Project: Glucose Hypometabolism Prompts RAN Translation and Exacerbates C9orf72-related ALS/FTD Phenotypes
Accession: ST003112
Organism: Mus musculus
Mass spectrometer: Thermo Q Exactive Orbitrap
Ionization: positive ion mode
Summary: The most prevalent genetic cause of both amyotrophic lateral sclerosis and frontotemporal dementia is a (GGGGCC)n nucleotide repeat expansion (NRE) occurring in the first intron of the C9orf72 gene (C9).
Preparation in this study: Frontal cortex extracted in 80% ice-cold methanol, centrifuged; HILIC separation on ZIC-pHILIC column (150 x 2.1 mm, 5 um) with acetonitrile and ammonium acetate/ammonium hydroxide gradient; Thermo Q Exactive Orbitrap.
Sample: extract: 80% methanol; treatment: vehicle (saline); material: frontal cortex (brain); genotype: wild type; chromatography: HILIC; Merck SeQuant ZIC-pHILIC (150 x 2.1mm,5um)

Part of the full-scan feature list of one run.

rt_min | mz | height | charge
5.24 | 119.035 | 1.0e5 | -
5.24 | 366.071 | 9.0e4 | -
5.24 | 190.122 | 7.6e4 | -
5.24 | 350.093 | 6.9e4 | -
5.24 | 146.165 | 3.6e4 | -
5.24 | 142.159 | 2.8e4 | -
5.26 | 270.146 | 2.3e5 | -
5.26 | 124.112 | 1.1e5 | -
5.26 | 564.169 | 1.1e5 | -
5.26 | 407.096 | 9.4e4 | -
5.26 | 173.047 | 3.2e4 | -
5.28 | 214.090 | 1.4e5 | -
5.28 | 250.050 | 1.0e5 | -
5.28 | 230.139 | 7.6e4 | -
5.28 | 180.101 | 7.2e4 | -
5.28 | 133.048 | 2.9e4 | -
5.30 | 268.079 | 6.0e5 | -
5.30 | 234.076 | 5.0e5 | -
5.30 | 481.185 | 1.5e5 | -
5.30 | 311.113 | 1.4e5 | -
5.30 | 596.709 | 8.8e4 | -
5.30 | 73.028 | 8.0e4 | -
5.30 | 230.211 | 7.5e4 | -
5.30 | 538.343 | 5.7e4 | -
5.30 | 135.053 | 2.9e4 | -
5.30 | 213.159 | 2.7e4 | -
5.32 | 142.122 | 2.8e5 | -
5.32 | 140.106 | 2.1e5 | -
5.32 | 582.035 | 1.4e5 | -
5.32 | 144.174 | 1.1e5 | -
5.32 | 127.086 | 1.0e5 | -
5.32 | 268.220 | 8.8e4 | -
5.32 | 267.989 | 8.7e4 | -
5.32 | 390.086 | 8.5e4 | -
5.32 | 864.034 | 8.0e4 | -
5.32 | 160.169 | 5.8e4 | -
5.34 | 132.101 | 5.6e5 | -
5.34 | 224.163 | 5.1e5 | -
5.34 | 134.117 | 3.0e5 | -
5.34 | 136.055 | 2.6e5 | -
